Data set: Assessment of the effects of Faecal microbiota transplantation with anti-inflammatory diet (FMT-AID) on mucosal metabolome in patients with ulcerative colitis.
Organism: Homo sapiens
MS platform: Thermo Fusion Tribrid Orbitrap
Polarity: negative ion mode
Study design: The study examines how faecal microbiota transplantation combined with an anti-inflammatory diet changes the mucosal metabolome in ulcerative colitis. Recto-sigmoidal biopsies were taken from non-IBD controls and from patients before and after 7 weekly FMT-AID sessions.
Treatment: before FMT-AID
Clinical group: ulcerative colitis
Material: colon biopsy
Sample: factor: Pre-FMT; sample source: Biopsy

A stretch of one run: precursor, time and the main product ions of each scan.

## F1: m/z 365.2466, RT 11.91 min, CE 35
> 50 %: 297.1523
20–50 %: 80.9649
5–20 %: 283.1751; 244.7663; 183.0116; 96.9597; 80.9787; 62.0565; 53.0538; 53.0086

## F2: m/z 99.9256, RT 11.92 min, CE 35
> 50 %: 99.9256
20–50 %: 70.9732; 56.9866; 56.0685; 53.0101

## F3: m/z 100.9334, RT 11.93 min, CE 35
> 50 %: 100.9333
20–50 %: 83.9305
5–20 %: 86.9317

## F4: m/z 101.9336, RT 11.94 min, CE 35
> 50 %: 101.9335; 83.9306
20–50 %: 75.0959

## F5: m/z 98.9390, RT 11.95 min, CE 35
> 50 %: 98.9387; 95.0221; 90.0146

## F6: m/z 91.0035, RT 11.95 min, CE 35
> 50 %: 81.4657; 76.8307

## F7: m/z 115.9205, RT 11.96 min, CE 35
> 50 %: 115.9204; 99.9255
≤ 5 %: 83.9305

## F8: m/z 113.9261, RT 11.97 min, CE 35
> 50 %: 68.9954
5–20 %: 113.9260; 97.9308
≤ 5 %: 84.9906; 69.9989; 65.9213; 61.9584

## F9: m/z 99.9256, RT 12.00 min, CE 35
> 50 %: 99.9256
5–20 %: 95.9028; 94.8409; 89.3836; 59.4614

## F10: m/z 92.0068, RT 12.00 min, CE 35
> 50 %: 80.4641; 79.8643; 77.4132; 76.8620; 65.7510; 63.9618; 54.9782; 51.8987; 50.4672

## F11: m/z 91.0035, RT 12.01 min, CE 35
> 50 %: 74.8436; 73.6674

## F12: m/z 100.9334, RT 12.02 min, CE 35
> 50 %: 100.9333
20–50 %: 83.9305
5–20 %: 79.0431

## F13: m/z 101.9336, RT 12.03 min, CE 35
> 50 %: 101.9335; 99.9257; 83.9306
20–50 %: 57.0138

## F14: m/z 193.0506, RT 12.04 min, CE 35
> 50 %: 102.9332
20–50 %: 130.9393
5–20 %: 149.0033; 146.9232; 105.0135; 104.9094; 86.9495; 61.0237
≤ 5 %: 121.0291; 90.9334

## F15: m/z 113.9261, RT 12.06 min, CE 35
> 50 %: 68.9954
20–50 %: 97.9309
5–20 %: 113.9259; 84.9907

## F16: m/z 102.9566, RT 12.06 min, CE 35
> 50 %: 87.2514; 78.8112; 78.4488; 78.0653

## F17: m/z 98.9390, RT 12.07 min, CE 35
> 50 %: 92.8863; 82.9538; 58.0359

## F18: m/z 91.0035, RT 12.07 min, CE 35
> 50 %: 87.8300; 71.8094; 67.0834; 64.3866; 63.0942; 61.3997

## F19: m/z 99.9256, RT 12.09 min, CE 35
> 50 %: 99.9255
20–50 %: 81.8631; 66.0334; 55.3953
5–20 %: 58.2840

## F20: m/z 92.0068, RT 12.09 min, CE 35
> 50 %: 69.3830; 63.5431; 62.2053; 50.5381; 50.1151

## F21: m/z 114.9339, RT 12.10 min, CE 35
> 50 %: 114.9338; 97.9311
5–20 %: 80.0118; 77.0798

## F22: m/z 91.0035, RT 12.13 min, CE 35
> 50 %: 85.4161; 84.3761; 83.6553; 65.7670; 64.6830; 56.8258; 54.1060; 53.5175; 50.0111

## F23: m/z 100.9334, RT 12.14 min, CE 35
> 50 %: 100.9333
20–50 %: 83.9306
5–20 %: 97.5693; 90.5931; 86.8406; 85.8197; 76.4950; 64.1879; 59.7311; 57.6576

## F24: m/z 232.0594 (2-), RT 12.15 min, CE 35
> 50 %: 96.9598
20–50 %: 79.9571
5–20 %: 367.1583; 232.0590; 173.5430; 173.5335; 164.9270; 136.9321
≤ 5 %: 259.1010; 80.9650

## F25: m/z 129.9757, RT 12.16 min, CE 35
> 50 %: 61.9881
5–20 %: 100.9333
≤ 5 %: 98.9386; 88.0401

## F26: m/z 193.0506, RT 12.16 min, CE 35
> 50 %: 102.9332
20–50 %: 130.9392
5–20 %: 149.0033; 146.9231; 121.0292; 105.0134; 86.9496; 61.0237
≤ 5 %: 96.9599; 74.9384

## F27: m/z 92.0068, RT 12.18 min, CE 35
> 50 %: 74.1289; 72.1778; 67.7124; 59.5783; 58.6532; 55.9677; 52.7231

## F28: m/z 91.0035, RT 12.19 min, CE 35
> 50 %: 87.2154; 81.8522; 77.7623; 72.5519; 70.7045; 65.7394; 65.7376; 55.8760

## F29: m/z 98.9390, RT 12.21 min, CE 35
> 50 %: 94.7735; 89.8363; 68.9558; 52.3634; 51.5450

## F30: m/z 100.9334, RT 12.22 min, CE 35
> 50 %: 100.9333; 83.9305
5–20 %: 94.9937; 80.0842

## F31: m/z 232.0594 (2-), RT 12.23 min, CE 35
> 50 %: 96.9598
20–50 %: 79.9571
5–20 %: 367.1583; 173.5427; 164.9270; 136.9319
≤ 5 %: 368.1606; 257.1917; 232.0592; 173.5322

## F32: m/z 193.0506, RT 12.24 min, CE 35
> 50 %: 102.9333
5–20 %: 149.0033; 146.9231; 130.9394; 121.0292; 105.0135; 86.9495; 61.0237
≤ 5 %: 96.9599; 74.9384

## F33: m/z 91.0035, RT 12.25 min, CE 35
> 50 %: 65.0947

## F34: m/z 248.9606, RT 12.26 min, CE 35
> 50 %: 112.9853
5–20 %: 136.9095; 92.9198
≤ 5 %: 162.0704; 152.9174; 136.9829; 135.8852; 79.9570; 72.9868; 63.0221

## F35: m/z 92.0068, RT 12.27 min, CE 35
> 50 %: 87.1491; 85.8025; 81.6395; 76.5048; 71.0892; 51.4183

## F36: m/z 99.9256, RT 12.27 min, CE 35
> 50 %: 99.9256
20–50 %: 92.7759; 88.7031; 73.4172; 68.7269; 64.9708; 61.7082; 53.2668

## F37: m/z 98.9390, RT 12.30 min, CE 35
> 50 %: 68.8406; 61.5664; 53.1457

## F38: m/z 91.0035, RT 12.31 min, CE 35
> 50 %: 67.1776; 61.7639; 60.9874; 59.6897; 56.7942; 54.1571; 52.0320

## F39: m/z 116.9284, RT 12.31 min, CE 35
> 50 %: 116.9282; 99.9255
≤ 5 %: 100.9257

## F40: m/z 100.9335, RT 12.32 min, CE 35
> 50 %: 100.9333
20–50 %: 83.9306
5–20 %: 93.9809; 62.0041

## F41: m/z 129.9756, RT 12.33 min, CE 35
> 50 %: 61.9881
5–20 %: 100.9332; 88.0401
≤ 5 %: 98.9389

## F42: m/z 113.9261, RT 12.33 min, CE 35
> 50 %: 68.9955
5–20 %: 113.9260; 97.9311; 84.9903
≤ 5 %: 65.9627

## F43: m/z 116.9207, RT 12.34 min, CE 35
> 50 %: 99.9255
≤ 5 %: 100.9256; 73.0293

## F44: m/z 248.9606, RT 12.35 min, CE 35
> 50 %: 112.9853
5–20 %: 180.9124; 152.9178; 136.9094; 96.9597; 92.9197; 79.9571
≤ 5 %: 136.9319

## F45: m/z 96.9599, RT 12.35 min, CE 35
> 50 %: 96.9598; 79.9571
20–50 %: 78.9587
≤ 5 %: 79.0793

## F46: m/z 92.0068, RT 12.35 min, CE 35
> 50 %: 83.6300; 73.8958; 69.7502; 59.7160; 59.4722; 53.1589; 52.5738

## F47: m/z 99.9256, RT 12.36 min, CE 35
> 50 %: 99.9257; 62.2985; 53.6490
20–50 %: 67.3084; 66.1627; 61.4212; 59.5063; 57.0256; 53.0630; 52.4833

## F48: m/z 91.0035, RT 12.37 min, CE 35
> 50 %: 81.6887; 71.3385; 71.1287; 69.9098; 59.0472; 58.8427

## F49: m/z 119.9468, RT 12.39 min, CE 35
> 50 %: 61.9880
≤ 5 %: 78.6110; 76.5080; 67.4791; 64.7801; 59.0135; 53.1620; 53.0213

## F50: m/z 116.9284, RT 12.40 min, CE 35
> 50 %: 116.9282; 99.9255
≤ 5 %: 100.9256; 73.0292

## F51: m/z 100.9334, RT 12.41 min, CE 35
> 50 %: 100.9333
20–50 %: 83.9306
5–20 %: 69.0068

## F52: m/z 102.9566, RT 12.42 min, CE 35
> 50 %: 97.0166; 74.9617; 59.0136; 57.0342

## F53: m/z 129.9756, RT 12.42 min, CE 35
> 50 %: 61.9881
5–20 %: 100.9334; 88.0401
≤ 5 %: 98.9390

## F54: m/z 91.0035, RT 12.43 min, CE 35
> 50 %: 66.4176; 63.0291; 60.5051; 59.6446; 50.4556

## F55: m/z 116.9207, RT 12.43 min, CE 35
> 50 %: 99.9255
≤ 5 %: 100.9256

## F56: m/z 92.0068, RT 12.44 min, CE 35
> 50 %: 80.9579; 72.0854; 67.6513; 66.6742; 64.1821; 56.8150; 56.5223; 51.0614; 50.3692

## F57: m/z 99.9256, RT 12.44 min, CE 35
> 50 %: 99.9254
20–50 %: 89.7370; 85.3498; 82.1152; 79.9015; 68.2292; 59.4900; 58.2964; 51.1237; 50.5026

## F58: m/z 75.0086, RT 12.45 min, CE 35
> 50 %: 75.0086
5–20 %: 59.2460; 53.8215; 52.5131; 50.6646

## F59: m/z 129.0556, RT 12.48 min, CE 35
> 50 %: 98.9388
5–20 %: 97.9311; 61.9881
≤ 5 %: 121.8519; 82.0760; 82.0735; 57.8883

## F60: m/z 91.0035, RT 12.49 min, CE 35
> 50 %: 85.7629; 70.2364; 69.7827; 67.1308; 59.8142; 51.9827

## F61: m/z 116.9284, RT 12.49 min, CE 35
> 50 %: 116.9282; 99.9255
≤ 5 %: 100.9257; 73.0292

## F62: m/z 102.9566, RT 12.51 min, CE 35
> 50 %: 99.9525; 94.2038; 82.4700; 59.0136; 50.5245

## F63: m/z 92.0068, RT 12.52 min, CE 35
> 50 %: 79.6106; 75.7774; 70.0344; 63.3496; 60.6179; 54.4849

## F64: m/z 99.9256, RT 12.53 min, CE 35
> 50 %: 99.9256; 66.9167; 66.0001; 55.9783
20–50 %: 62.0573

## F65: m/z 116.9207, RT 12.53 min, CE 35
> 50 %: 99.9255
≤ 5 %: 100.9255; 73.0292

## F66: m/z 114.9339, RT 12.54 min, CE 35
> 50 %: 114.9337; 97.9310
5–20 %: 78.9661; 57.0446

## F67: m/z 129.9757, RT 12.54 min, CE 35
> 50 %: 61.9881
5–20 %: 100.9334; 88.0401
≤ 5 %: 98.9389

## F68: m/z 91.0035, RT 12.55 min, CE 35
> 50 %: 68.5979; 63.8747; 54.1727

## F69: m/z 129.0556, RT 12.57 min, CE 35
> 50 %: 98.9389
5–20 %: 97.9311; 61.9883
≤ 5 %: 114.0235

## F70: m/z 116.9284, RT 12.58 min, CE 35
> 50 %: 116.9282; 99.9255
≤ 5 %: 100.9256; 73.0292

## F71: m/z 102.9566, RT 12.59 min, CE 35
> 50 %: 94.9687; 93.8670; 93.0540; 75.9576; 75.0086; 69.9807; 59.0136; 57.0343

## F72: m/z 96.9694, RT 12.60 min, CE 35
> 50 %: 79.9571; 78.9588
≤ 5 %: 80.9573

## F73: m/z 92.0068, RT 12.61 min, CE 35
> 50 %: 59.3590

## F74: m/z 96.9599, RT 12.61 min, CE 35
> 50 %: 96.9598
20–50 %: 79.9571; 78.9588
≤ 5 %: 90.0413; 53.9035

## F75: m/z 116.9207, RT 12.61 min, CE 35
> 50 %: 99.9255
≤ 5 %: 73.0293

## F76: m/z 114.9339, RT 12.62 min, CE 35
> 50 %: 114.9337; 97.9310
5–20 %: 106.1255; 59.0135

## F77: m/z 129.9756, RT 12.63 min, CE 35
> 50 %: 61.9881
5–20 %: 100.9334; 88.0401

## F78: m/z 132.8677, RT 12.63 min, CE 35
> 50 %: 115.9204; 102.9317; 101.9335; 100.9333
20–50 %: 132.8675
5–20 %: 125.1423; 102.9375; 100.9258; 99.9256; 50.9316

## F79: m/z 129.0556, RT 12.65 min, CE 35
> 50 %: 98.9388
5–20 %: 125.0656; 97.9312; 91.1036; 61.9880; 57.0358

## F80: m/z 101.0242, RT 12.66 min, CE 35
> 50 %: 93.3362; 83.9305; 81.2353; 66.6802; 63.6129; 61.7358; 52.4984; 50.1035

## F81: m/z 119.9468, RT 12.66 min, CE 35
> 50 %: 61.9881
≤ 5 %: 94.7641; 86.3176; 78.1729; 69.2720; 63.4580; 62.0324; 59.3803; 59.0136; 56.8837

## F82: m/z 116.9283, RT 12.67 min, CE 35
> 50 %: 116.9282; 99.9255
≤ 5 %: 73.0292

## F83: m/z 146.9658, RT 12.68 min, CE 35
> 50 %: 61.9881
≤ 5 %: 102.9318

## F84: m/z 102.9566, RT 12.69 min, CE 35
> 50 %: 98.0454; 71.0589; 66.8394; 57.0343; 52.6354; 52.5600

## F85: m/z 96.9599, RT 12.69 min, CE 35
> 50 %: 96.9598
20–50 %: 79.9570; 78.9587

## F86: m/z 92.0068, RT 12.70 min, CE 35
> 50 %: 70.6973; 60.7779; 59.5452; 59.1824; 56.5771; 52.1642; 51.3216; 50.2698

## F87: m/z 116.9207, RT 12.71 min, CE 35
> 50 %: 99.9255
≤ 5 %: 73.0292

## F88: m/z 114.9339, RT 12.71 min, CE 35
> 50 %: 114.9338; 97.9309
5–20 %: 95.9081; 57.0388

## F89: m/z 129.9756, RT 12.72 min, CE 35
> 50 %: 61.9880
5–20 %: 100.9334; 88.0402

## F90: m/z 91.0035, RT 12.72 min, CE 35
> 50 %: 81.6148; 81.4765; 71.1609; 63.5106

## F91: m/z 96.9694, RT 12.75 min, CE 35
> 50 %: 79.9570; 78.9587

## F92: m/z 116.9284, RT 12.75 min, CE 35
> 50 %: 116.9282; 99.9255
≤ 5 %: 73.0292

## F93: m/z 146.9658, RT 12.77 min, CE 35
> 50 %: 61.9881
≤ 5 %: 102.9316

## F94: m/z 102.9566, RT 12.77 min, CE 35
> 50 %: 78.1255; 74.3872; 67.4800; 59.0137; 54.2059; 52.5422
20–50 %: 76.9393; 59.4892; 55.1617; 53.8112

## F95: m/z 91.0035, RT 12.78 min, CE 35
> 50 %: 84.7342

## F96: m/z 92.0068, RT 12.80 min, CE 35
> 50 %: 78.1007; 64.7428; 59.4556; 56.9873; 52.3330; 51.8490

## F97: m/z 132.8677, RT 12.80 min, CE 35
> 50 %: 132.8675; 115.9204; 102.9317; 101.9335; 100.9333
20–50 %: 102.9376; 99.9255
5–20 %: 127.9768; 77.9599; 64.9508

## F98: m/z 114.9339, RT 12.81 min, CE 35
> 50 %: 114.9337; 97.9310
5–20 %: 81.9015; 59.0136

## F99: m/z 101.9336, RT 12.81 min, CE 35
> 50 %: 89.8758; 76.4872; 72.3073; 70.8305; 65.7215; 60.8781; 57.9513

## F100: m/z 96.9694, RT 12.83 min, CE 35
> 50 %: 79.9571
20–50 %: 78.9587

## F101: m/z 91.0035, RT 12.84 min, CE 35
> 50 %: 85.3648; 60.9626; 52.6191; 51.9639

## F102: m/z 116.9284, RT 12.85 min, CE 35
> 50 %: 116.9282; 99.9255
≤ 5 %: 73.0292

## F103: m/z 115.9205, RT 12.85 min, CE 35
> 50 %: 115.9204; 99.9255
5–20 %: 97.9308; 72.0451

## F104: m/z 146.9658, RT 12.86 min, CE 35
> 50 %: 61.9881

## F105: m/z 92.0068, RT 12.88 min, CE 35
> 50 %: 85.9610; 64.9649; 55.2776

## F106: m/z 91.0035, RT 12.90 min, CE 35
> 50 %: 73.7233; 70.3442; 59.9192; 56.2912; 54.6404; 51.5595

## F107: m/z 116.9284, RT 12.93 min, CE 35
> 50 %: 116.9282; 99.9255
≤ 5 %: 73.0292

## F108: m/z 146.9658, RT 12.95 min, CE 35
> 50 %: 61.9880
≤ 5 %: 102.9317

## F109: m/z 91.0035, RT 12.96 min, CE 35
> 50 %: 79.2845; 74.6813; 70.9805; 65.6784; 62.1084; 56.2044; 51.9598; 51.6927

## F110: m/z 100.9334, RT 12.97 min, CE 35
> 50 %: 100.9334; 57.0343
20–50 %: 96.7214; 90.2116; 60.1848; 58.5332; 56.5169; 54.3813; 51.0930

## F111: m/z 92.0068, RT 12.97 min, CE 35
> 50 %: 67.1780; 60.1072; 55.9100; 54.5349

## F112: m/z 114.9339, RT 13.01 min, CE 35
> 50 %: 114.9336; 97.9310
5–20 %: 112.9402; 59.0135

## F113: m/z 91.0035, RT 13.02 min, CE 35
> 50 %: 86.7146; 73.1761; 61.6562; 54.9640

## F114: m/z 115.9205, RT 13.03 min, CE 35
> 50 %: 115.9203; 99.9254
5–20 %: 97.9310; 55.9763

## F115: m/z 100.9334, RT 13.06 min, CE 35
> 50 %: 81.6112; 62.1138; 57.3057; 57.0343; 54.3799; 50.1651

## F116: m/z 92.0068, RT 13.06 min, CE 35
> 50 %: 78.0611; 64.8264; 63.4417; 62.0766; 59.3975; 55.1160; 53.3051; 52.6184; 50.4392

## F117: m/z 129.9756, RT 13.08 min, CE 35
> 50 %: 61.9881
5–20 %: 88.0401

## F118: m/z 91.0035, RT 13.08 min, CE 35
> 50 %: 77.3141; 64.1782; 60.8023; 52.8872; 51.9776; 51.1155
